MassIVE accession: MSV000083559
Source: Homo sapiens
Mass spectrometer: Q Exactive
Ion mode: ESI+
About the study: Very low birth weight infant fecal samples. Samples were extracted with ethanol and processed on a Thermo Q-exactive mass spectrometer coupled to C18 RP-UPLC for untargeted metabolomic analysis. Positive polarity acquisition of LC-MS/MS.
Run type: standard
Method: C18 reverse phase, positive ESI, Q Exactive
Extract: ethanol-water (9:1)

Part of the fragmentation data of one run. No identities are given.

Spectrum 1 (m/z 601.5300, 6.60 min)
64.9779	7
89.0599	8
162.9844	7
162.9980	12
192.0382	6
204.2090	7
221.2349	6
532.1252	6
601.5289	100

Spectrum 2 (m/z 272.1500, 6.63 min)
64.9778	3
90.9765	7
124.0871	7
135.0026	8
149.0710	2
162.9978	26
168.0659	2
184.8892	12
225.1093	2
230.1403	48
231.1235	20
231.1432	3
232.0692	40
272.1501	100

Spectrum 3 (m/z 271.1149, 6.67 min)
64.9777	4
87.9771	4
90.9764	11
104.0080	3
124.0867	4
135.0030	25
149.0707	5
162.9978	40
184.8896	24
230.1404	69
231.1242	31
271.1151	100

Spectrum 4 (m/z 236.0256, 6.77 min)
59.0608	6
87.9770	100
90.9768	5
104.0083	60
105.0037	35
124.0868	4
147.0143	15
148.0096	30
151.0117	19
152.0061	18
168.0383	33
169.0324	19
177.1023	12
178.0979	6
190.0198	5
191.0152	6
194.1296	4
196.0698	4

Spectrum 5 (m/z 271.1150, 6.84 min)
87.9768	3
90.9767	13
124.0869	5
135.0029	28
148.0869	9
149.0707	8
162.9980	47
184.8888	19
225.1098	3
230.0896	4
230.1402	80
231.1243	39
271.1154	100

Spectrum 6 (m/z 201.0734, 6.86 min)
90.9767	100
201.0735	17

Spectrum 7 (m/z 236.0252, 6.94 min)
59.0608	5
87.9771	100
90.9766	5
104.0083	57
105.0036	57
124.0867	5
136.0871	13
147.0137	21
148.0090	35
151.0116	36
152.0068	17
168.0379	40
169.0329	30
176.1442	5
177.1013	5
178.0979	7
190.0197	16
196.0688	5

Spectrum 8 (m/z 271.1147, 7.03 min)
90.9767	21
104.0078	4
124.0869	4
135.0028	33
148.0869	7
149.0713	4
162.9978	46
184.8886	21
225.1094	5
230.1402	74
231.1243	33
271.1147	100

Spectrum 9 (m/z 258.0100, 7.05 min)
80.9480	25
87.9771	100
90.9767	15
104.0083	68
105.0037	13
147.0141	16
148.0095	5
190.0198	27

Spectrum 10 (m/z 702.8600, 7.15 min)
59.0495	7
64.9778	5
90.9767	41
158.9644	41
226.9518	100
362.9276	15
542.4145	4

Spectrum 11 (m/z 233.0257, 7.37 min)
83.0605	8
87.9771	62
104.0083	100
105.0038	25
147.0143	28
148.0093	6
148.0866	7
150.0656	18
174.1030	6
190.0973	13
191.0918	6

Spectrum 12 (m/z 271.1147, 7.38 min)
64.9779	8
90.9767	14
124.0869	11
135.0032	24
148.0867	5
149.0715	5
162.9978	43
184.8889	20
230.1402	100
231.1238	47
231.1438	11
232.0699	37
232.1270	4
271.1147	76

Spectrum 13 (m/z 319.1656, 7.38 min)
64.9778	4
80.9479	3
82.9451	14
90.9767	7
184.8888	20
252.8761	2
319.1661	100

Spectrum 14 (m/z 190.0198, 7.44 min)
62.9822	5
84.0446	6
87.9771	66
104.0083	100
105.0037	19
106.9045	6
107.0606	16
107.9668	10
108.9043	9
121.9661	8
125.0710	16
147.9310	4
148.0869	14
149.0699	6
149.0824	7
149.9313	6
172.0869	9
173.0811	7

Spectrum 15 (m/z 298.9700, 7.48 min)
87.9770	28
89.0597	16
90.9767	45
104.0081	15
133.0862	12
135.0030	5
147.0141	6
162.9978	100
164.0013	6
184.8890	41
185.8891	6
190.0197	12
230.9849	6
283.1745	6

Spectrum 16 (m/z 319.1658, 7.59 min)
64.9777	4
80.9479	4
82.9453	18
87.9773	3
90.9766	10
104.0086	2
126.0726	2
142.8815	2
184.8892	25
319.1666	100

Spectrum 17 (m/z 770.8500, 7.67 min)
90.9766	49
158.9641	51
226.9515	100
362.9265	12

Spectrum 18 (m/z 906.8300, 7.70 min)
90.9767	42
158.9642	51
226.9517	100
362.9265	14
430.9136	10

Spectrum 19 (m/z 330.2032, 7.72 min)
83.0605	8
124.0869	73
125.0710	5
125.0907	4
148.0869	13
165.1135	61
166.0976	18
166.1178	4
207.1241	100
208.1274	12
226.8777	4
230.1403	5
244.8895	4
266.8724	7
284.8836	4

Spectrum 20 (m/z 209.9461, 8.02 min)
64.0162	12
84.9599	30
85.9632	5
86.9557	5
87.0442	25
102.9702	4
105.0336	51
107.0703	5
125.9864	6
143.9971	10
145.0005	6
146.9612	4
149.0599	100
168.0768	4
175.0968	14
205.9272	4

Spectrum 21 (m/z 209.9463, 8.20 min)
64.0162	8
84.9599	15
87.0443	19
105.0336	49
149.0599	100
175.0969	11

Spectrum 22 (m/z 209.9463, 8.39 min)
64.0162	4
84.9598	7
87.0442	20
105.0336	50
149.0599	100
175.0962	9

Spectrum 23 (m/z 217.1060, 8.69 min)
84.9597	3
101.0600	3
111.0444	5
128.9503	5
131.0016	14
141.9698	3
149.0124	31
155.0701	15
157.0267	3
167.0226	4
173.0812	14
176.9724	29
177.0070	22
183.1009	3
194.9434	26
194.9827	11
195.0181	3
217.1053	100
